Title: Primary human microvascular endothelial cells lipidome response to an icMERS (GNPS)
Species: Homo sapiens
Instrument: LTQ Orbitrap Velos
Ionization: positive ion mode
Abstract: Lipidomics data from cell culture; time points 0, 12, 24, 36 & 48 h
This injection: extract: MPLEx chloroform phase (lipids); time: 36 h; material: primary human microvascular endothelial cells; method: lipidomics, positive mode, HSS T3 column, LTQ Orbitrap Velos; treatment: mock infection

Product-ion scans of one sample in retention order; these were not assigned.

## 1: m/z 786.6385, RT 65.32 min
184.0913: 0.028
313.2834: 0.121
364.2895: 0.068
392.3018: 0.421
395.3458: 0.154
423.4359: 0.037
474.3849: 1.000
475.0444: 0.031
645.6301: 0.041
768.7198: 0.170

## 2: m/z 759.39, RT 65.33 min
184.0505: 1.000
281.2064: 0.154
392.2509: 0.151
430.1003: 0.204
503.2476: 0.161
504.1713: 0.342
699.8195: 0.251
700.7972: 0.139
740.8562: 0.790
741.7964: 0.834

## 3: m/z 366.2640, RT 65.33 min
98.8682: 0.115
163.0233: 0.118
197.0600: 1.000
321.2995: 0.175
345.2878: 0.109
360.9691: 0.142
366.2664: 0.528

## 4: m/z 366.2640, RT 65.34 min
137.1344: 0.101
153.1236: 0.111
254.2120: 0.151
307.2982: 0.121
311.1019: 0.120
321.3250: 0.162
322.3809: 0.406
331.3376: 0.580
348.3374: 1.000
349.4104: 0.870

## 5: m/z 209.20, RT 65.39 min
139.1614: 0.048
149.0596: 1.000
167.0467: 0.567
191.0493: 0.827
206.2642: 0.025

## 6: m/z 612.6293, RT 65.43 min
191.1899: 0.164
262.2669: 1.000
264.3193: 0.310
356.2045: 0.198
357.1478: 0.269
524.7083: 0.130
547.6771: 0.207
593.7403: 0.179
594.6592: 0.572
595.6503: 0.252

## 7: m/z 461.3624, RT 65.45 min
99.1046: 0.432
113.1209: 0.061
141.1237: 0.763
149.0295: 0.147
155.1328: 0.624
289.1111: 1.000
303.1237: 0.752
307.2103: 0.445
321.1710: 0.294
443.3725: 0.167

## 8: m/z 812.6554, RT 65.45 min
95.0855: 0.168
97.1011: 0.109
109.1013: 0.120
135.1171: 0.109
184.0739: 0.828
339.2900: 1.000
340.2933: 0.107
376.3945: 0.302
423.3842: 0.107
474.3718: 0.160

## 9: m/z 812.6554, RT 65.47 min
339.2929: 0.146
390.2624: 0.106
392.3105: 0.040
418.3027: 0.061
423.4095: 0.039
446.3738: 0.065
474.3835: 1.000
500.3674: 0.040
671.6575: 0.082
794.6378: 0.150

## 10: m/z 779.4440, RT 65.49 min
339.9620: 0.156
405.4442: 0.135
580.1701: 0.056
594.1886: 0.067
654.7901: 0.117
655.8059: 0.078
732.6113: 0.059
743.8071: 0.068
744.7136: 0.543
762.3719: 1.000

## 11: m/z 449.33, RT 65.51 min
141.0699: 1.000
142.1660: 0.790
143.0883: 0.213
289.2328: 0.410
290.1991: 0.793
291.2112: 0.697
308.3071: 0.252
309.2633: 0.451
365.3658: 0.212
431.4625: 0.625

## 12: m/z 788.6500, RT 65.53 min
97.1012: 0.038
184.0738: 1.000
313.2746: 0.173
314.2777: 0.206
315.2805: 0.093
395.3530: 0.087
396.3561: 0.160
397.3595: 0.107
475.3747: 0.042
647.6351: 0.256

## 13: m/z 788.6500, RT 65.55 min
184.0870: 0.083
392.3555: 0.085
393.3401: 0.115
394.3591: 0.051
396.4128: 0.041
474.4185: 0.104
475.4577: 0.206
476.4413: 0.137
647.7401: 1.000
770.7758: 0.092

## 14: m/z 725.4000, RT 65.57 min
333.4114: 0.182
340.0925: 0.210
364.2610: 0.418
365.2492: 0.249
539.5315: 0.141
627.5997: 0.219
669.6210: 0.219
706.8500: 0.290
707.7448: 1.000
708.5073: 0.423

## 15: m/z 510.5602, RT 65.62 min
254.3002: 0.279
268.3111: 0.095
282.3269: 0.105
296.3524: 0.352
300.3323: 0.057
314.2769: 0.093
356.4015: 0.092
386.4075: 0.025
492.6008: 1.000
493.5639: 0.402

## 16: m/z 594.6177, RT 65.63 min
267.2691: 0.047
280.3010: 0.052
284.2954: 0.097
295.3009: 0.041
298.3111: 0.140
312.3266: 0.167
326.3424: 0.084
340.3578: 0.091
576.6083: 0.697
594.6167: 1.000

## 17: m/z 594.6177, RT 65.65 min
270.2904: 0.034
295.3179: 0.035
298.3379: 0.139
310.3340: 0.047
312.3686: 0.114
326.3393: 0.116
340.3616: 0.080
559.5861: 0.067
576.6702: 1.000
577.6210: 0.256

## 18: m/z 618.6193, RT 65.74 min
250.2661: 0.177
252.2756: 0.022
264.2882: 0.685
282.2399: 0.062
354.4149: 0.043
588.6204: 0.172
599.8527: 0.067
600.6494: 1.000
601.4476: 0.033

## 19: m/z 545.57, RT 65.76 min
123.1154: 0.069
125.1602: 0.051
149.1651: 0.047
167.1941: 0.114
177.2308: 0.057
191.2068: 0.180
233.2393: 0.050
487.5822: 0.094
527.5739: 1.000
528.5905: 0.269

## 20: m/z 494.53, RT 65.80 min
439.2307: 0.829
476.3643: 1.000

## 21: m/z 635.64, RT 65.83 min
95.0857: 1.000
97.1009: 0.735
109.1012: 0.856
111.1168: 0.553
123.1165: 0.676
257.1537: 0.535
274.0919: 0.419
332.1759: 0.418
366.3403: 0.540
617.6328: 0.624

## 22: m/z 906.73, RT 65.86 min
184.0171: 1.000
592.5582: 0.149
615.6147: 0.086
723.7568: 0.083
765.8185: 0.322
846.7208: 0.093
847.7696: 0.080
871.8093: 0.127
888.3324: 0.079
889.0729: 0.125

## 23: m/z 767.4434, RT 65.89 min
340.0012: 0.191
375.4080: 0.400
393.3890: 1.000
626.6511: 0.038
647.7379: 0.045
669.7496: 0.029
711.5873: 0.069
748.8244: 0.048
749.9084: 0.241
750.5421: 0.191

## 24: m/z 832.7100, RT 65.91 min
184.0436: 1.000
185.0412: 0.238
186.0262: 0.074
267.0729: 0.033
281.0275: 0.074
355.0815: 0.303
429.1383: 0.045
503.1409: 0.055
691.6710: 0.088
814.8984: 0.057

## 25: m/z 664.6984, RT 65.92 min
309.2790: 1.000
337.3106: 0.726
395.2643: 0.149
440.2074: 0.157
495.2660: 0.351
496.2696: 0.966
551.3295: 0.182
552.3322: 0.672
608.3958: 0.217
664.6953: 0.740

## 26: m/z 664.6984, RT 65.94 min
309.2870: 0.175
337.3275: 0.135
551.2574: 0.032
552.3685: 0.148
606.8461: 0.034
607.7004: 0.158
608.4537: 1.000
629.6292: 0.227
646.6633: 0.513
647.6142: 0.348

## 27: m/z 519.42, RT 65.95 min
109.1187: 0.067
123.1344: 0.140
309.3142: 0.059
393.4627: 0.124
435.6557: 0.104
449.4722: 0.051
461.4265: 0.059
483.5455: 0.101
501.5716: 1.000
502.6707: 0.087

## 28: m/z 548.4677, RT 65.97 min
151.1796: 0.078
284.3316: 0.288
394.4637: 0.085
450.5137: 0.090
490.5222: 0.076
502.5750: 0.078
519.6616: 0.069
529.5652: 0.125
530.5885: 1.000
531.4354: 0.239

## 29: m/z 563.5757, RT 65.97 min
95.0854: 0.614
97.1010: 0.611
99.0804: 0.355
109.1012: 1.000
111.1168: 0.553
123.1170: 0.811
137.1326: 0.451
149.1326: 0.329
505.5353: 0.322
545.5658: 0.334

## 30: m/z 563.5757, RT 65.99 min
165.2103: 0.043
191.2411: 0.061
505.5430: 0.750
507.4724: 0.043
513.6244: 0.343
527.5505: 0.185
531.6600: 0.244
544.5933: 0.074
545.5764: 1.000
546.5486: 0.089
